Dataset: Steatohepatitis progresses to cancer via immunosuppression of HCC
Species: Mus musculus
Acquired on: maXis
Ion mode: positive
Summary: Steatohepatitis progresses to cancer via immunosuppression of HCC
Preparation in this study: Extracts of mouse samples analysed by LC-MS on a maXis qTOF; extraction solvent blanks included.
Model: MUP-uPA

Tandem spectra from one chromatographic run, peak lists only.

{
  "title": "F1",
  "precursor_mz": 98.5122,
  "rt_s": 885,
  "ions": {"77.999": 24, "79.017": 6, "86.007": 12, "87.003": 100, "88.003": 24, "89.002": 16, "90.004": 7, "90.948": 29, "95.011": 16, "96.009": 85, "97.010": 51}
}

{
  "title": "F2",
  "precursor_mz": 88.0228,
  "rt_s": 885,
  "ions": {"77.998": 100, "86.006": 55}
}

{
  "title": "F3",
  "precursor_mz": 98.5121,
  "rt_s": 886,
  "ions": {"87.004": 63, "88.003": 12, "90.941": 7, "96.009": 100, "97.008": 43}
}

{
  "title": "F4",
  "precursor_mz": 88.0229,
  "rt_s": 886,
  "ions": {"77.004": 67, "85.009": 100, "88.023": 80}
}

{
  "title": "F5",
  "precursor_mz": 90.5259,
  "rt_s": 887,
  "ions": {"77.997": 4, "79.016": 22, "87.004": 100, "88.005": 27, "88.023": 25, "89.003": 4}
}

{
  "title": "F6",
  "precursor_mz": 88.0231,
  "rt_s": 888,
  "ions": {"77.519": 100, "77.997": 89, "78.025": 26}
}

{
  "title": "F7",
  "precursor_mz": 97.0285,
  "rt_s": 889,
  "ions": {"77.999": 10, "87.004": 100}
}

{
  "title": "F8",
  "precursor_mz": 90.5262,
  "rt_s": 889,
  "ions": {"78.000": 8, "87.004": 100, "88.003": 6, "88.022": 5}
}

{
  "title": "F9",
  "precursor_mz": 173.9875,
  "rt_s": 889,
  "ions": {"84.958": 40, "90.949": 17, "114.094": 16, "121.002": 15, "131.004": 16, "131.928": 37, "132.959": 17, "133.927": 22, "143.998": 15, "149.944": 47, "150.016": 27, "151.939": 33, "151.985": 42, "159.980": 14, "160.990": 100, "167.949": 21, "167.974": 29, "169.997": 14}
}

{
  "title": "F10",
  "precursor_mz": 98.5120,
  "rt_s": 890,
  "ions": {"77.999": 6, "87.004": 100, "88.003": 4, "94.012": 4, "96.009": 75, "97.009": 12}
}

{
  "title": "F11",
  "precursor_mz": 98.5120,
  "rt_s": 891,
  "ions": {"77.998": 13, "86.008": 5, "87.004": 100, "88.003": 6, "90.946": 23, "95.012": 5, "96.009": 75, "97.010": 14}
}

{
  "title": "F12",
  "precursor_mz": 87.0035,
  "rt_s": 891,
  "ions": {"77.000": 39, "80.010": 26, "84.014": 100, "87.003": 74}
}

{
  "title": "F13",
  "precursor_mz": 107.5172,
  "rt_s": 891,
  "ions": {"75.010": 9, "84.005": 9, "86.006": 100, "87.003": 9, "89.011": 12, "93.021": 78, "95.011": 44, "96.012": 10, "97.013": 11, "101.923": 8, "102.024": 7, "102.090": 4}
}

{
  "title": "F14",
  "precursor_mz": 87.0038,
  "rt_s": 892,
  "ions": {"75.010": 42, "81.925": 45, "84.002": 36, "84.015": 48, "87.003": 100}
}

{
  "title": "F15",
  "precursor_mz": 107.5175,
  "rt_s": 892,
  "ions": {"76.998": 5, "84.010": 14, "86.006": 77, "87.002": 15, "93.020": 100, "95.012": 56, "102.026": 13, "105.028": 10}
}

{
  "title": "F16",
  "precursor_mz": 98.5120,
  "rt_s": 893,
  "ions": {"77.996": 6, "86.004": 5, "87.004": 100, "90.949": 8, "95.012": 13, "96.008": 86, "97.010": 4}
}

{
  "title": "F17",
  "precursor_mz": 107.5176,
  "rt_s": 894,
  "ions": {"76.998": 40, "84.013": 21, "86.006": 100, "87.001": 17, "88.951": 10, "93.020": 46, "94.020": 18, "95.012": 93, "96.007": 17, "105.029": 13}
}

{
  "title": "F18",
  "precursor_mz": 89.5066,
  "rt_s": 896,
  "ions": {"77.995": 5, "86.005": 9, "87.003": 100}
}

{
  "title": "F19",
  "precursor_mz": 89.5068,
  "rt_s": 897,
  "ions": {"77.998": 4, "86.008": 7, "87.004": 100}
}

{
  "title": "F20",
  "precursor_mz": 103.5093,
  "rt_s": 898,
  "ions": {"74.935": 6, "79.018": 21, "88.023": 100, "90.020": 11, "90.938": 6, "95.948": 6, "97.027": 21, "99.006": 15, "100.012": 5}
}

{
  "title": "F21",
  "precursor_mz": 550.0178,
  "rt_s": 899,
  "ions": {"133.970": 20, "170.824": 9, "245.935": 11, "247.936": 13, "248.921": 17, "298.789": 10, "319.922": 15, "339.915": 9, "470.499": 11, "471.797": 9, "478.156": 12, "526.995": 100, "527.492": 30, "527.998": 9, "537.001": 20, "537.511": 9, "538.508": 12, "540.511": 10}
}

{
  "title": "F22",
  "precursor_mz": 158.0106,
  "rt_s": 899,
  "ions": {"90.946": 53, "97.968": 34, "100.943": 16, "106.989": 20, "111.981": 22, "113.964": 34, "114.971": 41, "115.976": 20, "118.945": 14, "128.951": 37, "131.972": 20, "132.960": 58, "135.946": 100, "136.944": 22, "141.961": 18, "144.963": 19, "146.964": 45, "150.968": 55}
}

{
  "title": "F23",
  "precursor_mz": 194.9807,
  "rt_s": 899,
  "ions": {"88.954": 12, "90.948": 12, "131.980": 12, "132.957": 13, "135.044": 27, "140.034": 14, "146.977": 18, "149.005": 14, "149.989": 14, "150.969": 14, "155.975": 27, "156.970": 17, "164.985": 59, "169.982": 19, "173.986": 100, "174.978": 20, "188.923": 13, "192.975": 19}
}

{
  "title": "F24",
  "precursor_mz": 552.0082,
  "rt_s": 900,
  "ions": {"115.961": 17, "311.184": 18, "315.051": 12, "371.108": 17, "424.829": 13, "454.951": 14, "490.364": 13, "494.938": 13, "518.984": 14, "519.257": 13, "519.748": 13, "526.999": 100, "527.497": 63, "538.503": 88, "538.995": 38, "539.502": 13, "539.539": 17, "540.507": 25}
}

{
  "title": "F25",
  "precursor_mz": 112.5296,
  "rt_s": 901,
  "ions": {"87.004": 70, "88.004": 43, "89.002": 14, "90.014": 11, "90.948": 100, "93.020": 15, "96.009": 12, "97.011": 76, "97.030": 15, "98.006": 23, "99.012": 48, "99.947": 23, "100.013": 22, "100.943": 15, "106.016": 22, "106.963": 11, "107.015": 25, "108.956": 10}
}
